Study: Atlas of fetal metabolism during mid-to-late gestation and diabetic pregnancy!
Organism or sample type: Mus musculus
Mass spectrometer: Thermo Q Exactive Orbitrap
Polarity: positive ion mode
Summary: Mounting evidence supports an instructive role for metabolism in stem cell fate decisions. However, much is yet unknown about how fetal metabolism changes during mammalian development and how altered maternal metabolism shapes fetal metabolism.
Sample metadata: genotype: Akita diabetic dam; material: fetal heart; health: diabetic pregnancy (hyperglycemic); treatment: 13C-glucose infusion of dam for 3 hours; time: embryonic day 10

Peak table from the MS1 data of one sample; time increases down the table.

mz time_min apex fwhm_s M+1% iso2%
212.055 0.19 1.3e4 68 - -
536.165 0.30 4.4e3 14 - -
212.063 0.36 5.0e4 27 - -
212.129 0.47 5.9e4 30 - -
239.129 0.47 4.2e3 34 - -
182.118 0.47 4.0e3 20 - -
194.129 0.52 4.0e3 24 - -
182.048 0.52 3.9e3 55 - -
212.127 0.64 5.3e4 48 - -
234.038 0.64 5.3e3 65 - -
118.072 0.64 4.7e3 34 - -
241.086 0.70 5.6e3 65 - -
226.159 0.70 4.3e3 55 - -
319.166 0.70 4.2e3 27 - -
118.121 0.70 4.0e3 34 - -
212.066 0.75 1.2e4 37 - -
478.029 0.75 5.9e3 61 - -
262.124 0.75 5.3e3 44 - -
383.204 0.75 4.8e3 34 - -
262.943 0.75 4.6e3 27 - -
201.185 0.75 4.2e3 34 - -
199.097 0.75 4.1e3 24 - -
182.009 0.75 3.9e3 41 - -
171.120 0.81 7.1e3 17 - -
212.121 0.81 6.6e3 34 - -
174.149 0.81 4.5e3 51 - -
230.118 0.81 4.4e3 51 - -
333.189 0.81 4.4e3 27 - -
162.929 0.81 4.2e3 41 - -
408.368 0.81 4.2e3 31 - -
447.160 0.81 4.0e3 31 - -
227.164 0.81 4.0e3 24 - -
122.097 0.92 4.4e3 38 - -
222.149 0.92 4.2e3 24 - -
212.174 0.98 3.1e4 24 - -
139.112 0.98 4.2e3 37 - -
128.071 0.98 4.2e3 21 - -
212.014 1.04 5.2e4 34 - -
243.137 1.04 5.8e3 41 - -
146.118 1.04 4.6e3 51 - -
229.127 1.04 4.1e3 51 - -
236.081 1.09 4.7e3 58 - -
147.081 1.15 5.1e3 61 - -
104.082 1.15 5.0e3 17 - -
205.118 1.15 4.2e3 44 - -
183.138 1.15 3.8e3 41 - -
212.136 1.21 1.8e4 54 - -
104.059 1.21 6.3e3 65 - -
224.092 1.21 4.9e3 21 - -
115.076 1.21 4.5e3 38 - -
299.160 1.21 4.5e3 21 - -
315.158 1.26 8.4e4 65 - -
212.063 1.26 5.0e4 21 - -
403.988 1.69 2.8e5 22 - -
125.096 1.73 2.6e5 25 - -
227.128 1.78 2.8e5 22 - -
225.112 1.83 2.9e5 17 - -
139.075 1.83 2.5e5 35 - -
157.122 1.83 2.3e5 25 - -
260.186 1.96 2.9e5 38 - -
376.342 2.01 2.8e5 60 - -
401.337 2.06 2.6e5 18 - -
187.144 2.06 2.5e5 24 - -
393.348 2.06 1.7e5 15 - -
229.168 2.06 1.5e5 27 - -
281.250 2.06 1.4e5 15 - -
137.081 2.06 1.3e5 24 - -
349.314 2.06 1.2e5 24 - -
238.129 2.06 1.2e5 30 - -
172.097 2.11 2.7e5 43 - -
441.152 2.11 2.7e5 24 - -
425.157 2.11 2.2e5 21 - -
144.102 2.11 2.0e5 45 - -
165.066 2.11 1.8e5 15 - -
323.110 2.11 1.4e5 40 - -
146.118 2.11 1.3e5 27 - -
197.081 2.11 1.2e5 27 - -
133.086 2.11 1.1e5 21 - -
162.113 2.16 2.2e5 65 - -
131.071 2.16 1.3e5 40 - -
217.155 2.16 1.3e5 15 - -
191.092 2.16 1.2e5 24 - -
100.076 2.20 2.4e5 27 - -
383.327 2.20 2.0e5 33 - -
381.298 2.20 1.6e5 40 - -
174.055 2.20 1.4e5 31 - -
359.316 2.20 8.6e4 46 - -
246.134 2.20 8.1e4 43 - -
332.331 2.25 2.8e5 40 27 -
192.069 2.25 2.2e5 46 - -
385.343 2.25 2.0e5 43 - -
161.071 2.25 7.8e4 25 - -
296.099 2.30 1.8e5 34 - -
147.055 2.30 1.0e5 25 - -
132.102 2.36 7.2e4 38 - -
224.149 2.36 6.6e4 34 - -
214.253 2.36 5.8e4 22 - -
212.032 2.36 5.8e4 34 - -
245.100 2.41 2.2e5 41 - -
213.066 2.41 5.5e4 40 - -
276.145 2.41 4.8e4 31 - -
159.113 2.46 8.0e4 56 - -
202.213 2.46 6.8e4 16 - -
809.587 2.46 3.8e4 22 - -
127.056 2.51 8.9e4 50 - -
202.171 2.51 5.3e4 28 - -
193.107 2.56 8.2e4 44 - -
112.076 2.56 7.8e4 38 - -
120.066 2.56 6.9e4 50 - -
141.077 2.56 5.0e4 22 - -
617.322 2.56 4.8e4 37 - -
124.097 2.56 3.9e4 32 - -
215.045 2.56 3.7e4 38 - -
363.238 2.56 3.5e4 12 - -
127.076 2.56 3.2e4 25 - -
210.134 2.62 1.8e5 44 - -
97.040 2.62 7.9e4 22 - -
202.150 2.62 7.4e4 34 - -
197.058 2.62 6.4e4 35 - -
237.134 2.62 5.9e4 47 - -
170.093 2.62 5.3e4 35 - -
154.050 2.62 4.4e4 142 - -
274.129 2.62 4.3e4 41 - -
121.065 2.62 4.2e4 22 - -
167.093 2.62 3.9e4 31 - -
256.300 2.67 2.0e5 37 22 -
176.128 2.67 1.5e5 38 - -
148.097 2.67 9.0e4 38 - -
250.094 2.67 8.0e4 31 - -
226.129 2.67 7.7e4 69 - -
149.081 2.67 5.6e4 35 - -
202.211 2.67 5.2e4 19 - -
194.048 2.67 4.1e4 38 - -
204.069 2.67 3.8e4 31 - -
214.107 2.72 8.1e4 70 - -
291.192 2.72 3.3e4 22 - -
175.050 2.77 2.2e5 53 - -
188.092 2.77 1.5e5 59 - -
166.108 2.77 1.3e5 47 - -
209.102 2.77 8.4e4 66 - -
262.024 2.77 6.1e4 44 - -
740.369 2.77 5.0e4 28 - -
164.128 2.77 3.8e4 35 - -
286.176 2.77 3.1e4 41 - -
185.098 2.82 1.5e5 53 - -
158.081 2.82 1.3e5 72 - -
138.055 2.82 9.1e4 60 - -
232.062 2.82 6.2e4 35 - -
254.160 2.82 5.0e4 44 - -
330.170 2.82 4.5e4 142 - -
281.223 2.82 4.2e4 51 - -
259.129 2.82 3.8e4 28 - -
416.228 2.82 3.1e4 22 - -
199.170 2.82 2.9e4 48 - -
244.118 2.82 2.8e4 197 - -
252.109 2.88 4.5e4 38 - -
228.269 2.93 2.1e5 38 17 -
148.133 2.93 2.0e5 38 - -
144.982 2.93 1.8e5 197 - -
196.118 2.93 6.0e4 38 - -
232.118 2.93 5.1e4 63 - -
367.171 2.93 2.3e4 41 - -
236.113 2.93 2.3e4 79 - -
470.159 2.93 2.2e4 22 - -
124.040 2.98 2.6e5 48 7 -
121.040 2.98 1.1e5 44 - -
170.081 2.98 8.2e4 67 - -
118.123 2.98 4.5e4 38 - -
113.071 2.98 3.3e4 35 - -
179.064 2.98 3.0e4 262 - -
245.150 2.98 2.9e4 133 - -
229.119 2.98 2.6e4 35 - -
150.055 2.98 2.1e4 19 - -
146.027 2.98 2.0e4 28 - -
147.065 2.98 2.0e4 22 - -
145.097 2.98 1.9e4 35 - -
240.102 3.03 1.5e5 44 - -
212.062 3.03 7.8e4 73 - -
168.066 3.03 6.6e4 38 - -
212.087 3.03 6.2e4 101 - -
163.050 3.03 6.0e4 48 - -
212.106 3.03 4.7e4 41 - -
178.108 3.03 3.7e4 64 - -
118.062 3.03 2.2e4 22 - -
286.103 3.03 2.0e4 35 - -
153.031 3.03 1.9e4 32 - -
111.056 3.09 5.0e4 89 - -
283.104 3.09 3.2e4 38 - -
156.066 3.09 2.7e4 89 - -
162.066 3.09 2.7e4 54 - -
248.113 3.09 1.7e4 57 - -
216.160 3.14 8.6e4 57 - -
101.060 3.14 8.1e4 54 - -
189.124 3.14 6.5e4 67 - -
212.178 3.14 5.5e4 35 - -
378.071 3.14 3.5e4 57 - -
122.024 3.14 3.3e4 32 - -
187.058 3.14 2.2e4 41 - -
171.138 3.14 2.2e4 48 - -
164.046 3.14 2.1e4 61 - -
218.057 3.14 2.0e4 38 - -
186.113 3.19 2.5e5 54 10 -
140.034 3.19 2.3e5 38 - -
317.150 3.19 1.4e5 79 - -
146.981 3.19 8.6e4 187 - -
245.113 3.19 6.1e4 42 - -
180.102 3.19 3.2e4 76 - -
254.102 3.19 1.8e4 42 - -
208.118 3.25 9.5e4 57 - -
212.059 3.25 6.0e4 22 - -
219.134 3.25 5.4e4 54 - -
136.021 3.25 4.1e4 89 - -
238.094 3.25 3.0e4 38 - -
269.161 3.25 2.8e4 45 - -
154.061 3.25 1.8e4 35 - -
183.087 3.25 1.4e4 13 - -
271.275 3.30 1.5e5 54 - -
206.081 3.30 4.0e4 32 - -
446.073 3.30 3.6e4 51 - -
113.035 3.30 1.9e4 22 - -
178.036 3.30 1.5e4 63 - -
136.051 3.30 1.5e4 19 - -
190.050 3.35 6.0e4 67 - -
271.114 3.35 5.1e4 41 - -
234.151 3.35 4.6e4 51 - -
260.161 3.35 3.0e4 48 - -
256.059 3.35 2.6e4 67 - -
211.144 3.35 2.5e4 45 - -
268.119 3.35 2.4e4 32 - -
220.206 3.35 2.4e4 25 - -
172.043 3.35 2.2e4 51 - -
220.102 3.35 1.7e4 35 - -
268.116 3.35 1.7e4 32 - -
268.058 3.35 1.6e4 29 - -
479.192 3.41 1.3e5 48 22 -
400.244 3.41 9.4e4 318 - -
269.101 3.41 5.1e4 45 - -
203.103 3.41 3.8e4 60 - -
209.129 3.41 2.9e4 67 - -
295.150 3.41 1.5e4 19 - -
229.236 3.41 1.4e4 13 - -
384.221 3.41 1.2e4 29 - -
97.040 3.46 6.9e4 35 - -
220.109 3.46 6.1e4 48 - -
220.082 3.46 4.2e4 38 - -
453.188 3.46 3.3e4 60 - -
372.078 3.46 3.2e4 38 - -
272.278 3.46 3.1e4 48 - -
283.275 3.46 2.8e4 57 - -
156.029 3.46 2.7e4 45 - -
268.089 3.46 2.6e4 38 - -
268.092 3.46 2.6e4 29 - -
238.129 3.46 2.4e4 48 - -
203.092 3.46 2.0e4 54 - -
223.108 3.46 1.9e4 28 - -
174.128 3.46 1.2e4 22 - -
200.165 3.51 2.7e5 38 11 -
258.109 3.51 7.9e4 45 - -
220.031 3.51 5.2e4 35 - -
246.115 3.51 4.9e4 54 - -
461.211 3.51 2.8e4 38 - -
100.112 3.51 2.5e4 114 - -
99.056 3.51 2.0e4 51 - -
267.988 3.51 1.9e4 26 - -
273.121 3.51 1.9e4 35 - -
486.188 3.51 1.7e4 48 - -
158.043 3.51 1.7e4 16 - -
166.050 3.51 1.4e4 26 - -
278.212 3.51 1.4e4 85 - -
258.074 3.56 6.0e4 57 - -
313.176 3.56 5.1e4 302 - -
220.129 3.56 4.2e4 38 - -
221.116 3.56 2.7e4 51 - -
118.050 3.56 2.6e4 35 - -
225.123 3.56 2.6e4 73 - -
203.111 3.56 2.5e4 54 - -
115.123 3.56 2.1e4 70 - -
354.285 3.56 1.7e4 127 - -
220.162 3.56 1.7e4 42 - -
250.129 3.56 1.3e4 13 - -
323.181 3.62 1.0e5 48 15 -
220.107 3.62 5.9e4 51 - -
114.055 3.62 5.1e4 44 - -
242.113 3.62 2.8e4 35 - -
217.082 3.62 2.6e4 60 - -
213.052 3.62 2.1e4 32 - -
227.103 3.62 1.8e4 82 - -
231.143 3.62 1.7e4 63 - -
165.086 3.62 1.6e4 32 - -
159.077 3.62 1.6e4 41 - -
264.082 3.62 1.6e4 32 - -
390.224 3.62 1.5e4 42 - -
151.087 3.62 1.3e4 32 - -
464.207 3.67 1.1e5 60 23 -
196.064 3.67 1.1e5 32 - -
137.059 3.67 9.9e4 35 - -
184.097 3.67 9.2e4 54 - -
156.041 3.67 4.8e4 26 - -
127.016 3.67 4.0e4 35 - -
167.045 3.67 3.7e4 38 - -
140.071 3.67 3.0e4 73 - -
296.090 3.67 2.5e4 64 - -
206.067 3.67 2.4e4 169 - -
391.961 3.67 1.9e4 45 - -
210.143 3.67 1.8e4 19 - -
180.087 3.73 6.1e4 41 - -
220.154 3.73 5.1e4 67 - -
355.172 3.73 4.8e4 26 - -
347.150 3.73 4.5e4 32 - -
90.056 3.73 4.4e4 48 - -
324.092 3.73 4.3e4 48 - -
197.129 3.73 4.3e4 54 - -
212.178 3.73 3.9e4 51 - -
182.056 3.73 3.2e4 41 - -
186.076 3.73 2.8e4 86 - -
446.196 3.73 2.6e4 67 - -
136.058 3.73 2.5e4 29 - -
175.108 3.73 2.3e4 85 - -
210.124 3.73 2.3e4 29 - -
220.104 3.73 2.1e4 32 - -
520.233 3.73 1.9e4 48 - -
136.040 3.73 1.9e4 26 - -
140.046 3.73 1.8e4 35 - -
218.046 3.73 1.8e4 16 - -
136.055 3.73 1.8e4 26 - -
122.060 3.73 1.5e4 44 - -
125.071 3.78 5.5e4 233 - -
136.079 3.78 5.1e4 32 - -
165.076 3.78 4.9e4 51 - -
178.054 3.78 4.3e4 54 - -
255.144 3.78 3.9e4 54 - -
218.103 3.78 3.8e4 67 - -
163.080 3.78 3.2e4 85 - -
171.077 3.78 3.1e4 48 - -
165.114 3.78 2.8e4 182 - -
143.071 3.78 2.3e4 57 - -
236.130 3.78 2.3e4 29 - -
234.170 3.78 2.2e4 67 - -
210.167 3.78 2.0e4 32 - -
416.028 3.78 1.8e4 54 - -
81.018 3.78 1.6e4 48 - -
498.166 3.78 1.6e4 44 - -
246.098 3.78 1.5e4 41 - -
262.144 3.78 1.2e4 32 - -
144.066 3.83 2.2e5 57 8 -
215.139 3.83 1.9e5 29 14 8
182.103 3.83 1.1e5 51 - -
276.196 3.83 1.1e5 546 20 -
115.087 3.83 6.5e4 22 - -
115.064 3.83 3.4e4 32 - -
136.049 3.83 3.0e4 28 - -
401.248 3.83 2.0e4 101 - -
246.145 3.83 2.0e4 67 - -
227.125 3.83 1.8e4 16 - -
303.142 3.83 1.7e4 54 - -
191.049 3.83 1.6e4 32 - -
276.127 3.83 1.5e4 25 - -
147.076 3.83 1.5e4 28 - -
98.024 3.83 1.3e4 32 - -
199.157 3.89 2.2e5 25 27 -
200.238 3.89 1.0e5 41 14 -
325.154 3.89 5.8e4 32 - -
383.218 3.89 5.4e4 232 - -
192.087 3.89 4.2e4 51 - -
168.033 3.89 3.6e4 35 - -
300.121 3.89 3.0e4 57 - -
211.118 3.89 2.9e4 35 - -
215.103 3.89 2.8e4 88 - -
258.155 3.89 2.5e4 44 - -
434.039 3.89 2.2e4 88 - -
259.129 3.89 1.5e4 29 - -
210.126 3.89 1.5e4 16 - -
397.306 3.89 1.4e4 13 - -
282.222 3.89 1.2e4 19 - -
114.055 3.94 1.1e5 19 - -
155.045 3.94 6.3e4 44 - -
146.118 3.94 6.0e4 41 - -
179.092 3.94 5.6e4 48 - -
148.133 3.94 5.4e4 22 - -
178.133 3.94 4.4e4 22 - -
288.092 3.94 3.4e4 28 - -
136.046 3.94 2.8e4 35 - -
114.080 3.94 2.6e4 32 - -
254.124 3.94 1.9e4 32 - -
125.060 3.94 1.9e4 51 - -
191.045 3.94 1.6e4 44 - -
434.335 3.94 1.3e4 64 - -
142.086 3.99 1.4e5 54 - -
166.064 3.99 1.3e5 28 - -
237.087 3.99 8.8e4 28 - -
226.082 3.99 8.3e4 38 - -
298.115 3.99 7.4e4 38 - -
385.197 3.99 5.8e4 28 - -
152.038 3.99 3.9e4 41 - -
166.056 3.99 3.7e4 15 - -
143.118 3.99 3.1e4 25 - -
210.114 3.99 3.0e4 44 - -
117.066 3.99 2.2e4 60 - -
332.186 3.99 1.8e4 85 - -
147.113 3.99 1.3e4 28 - -
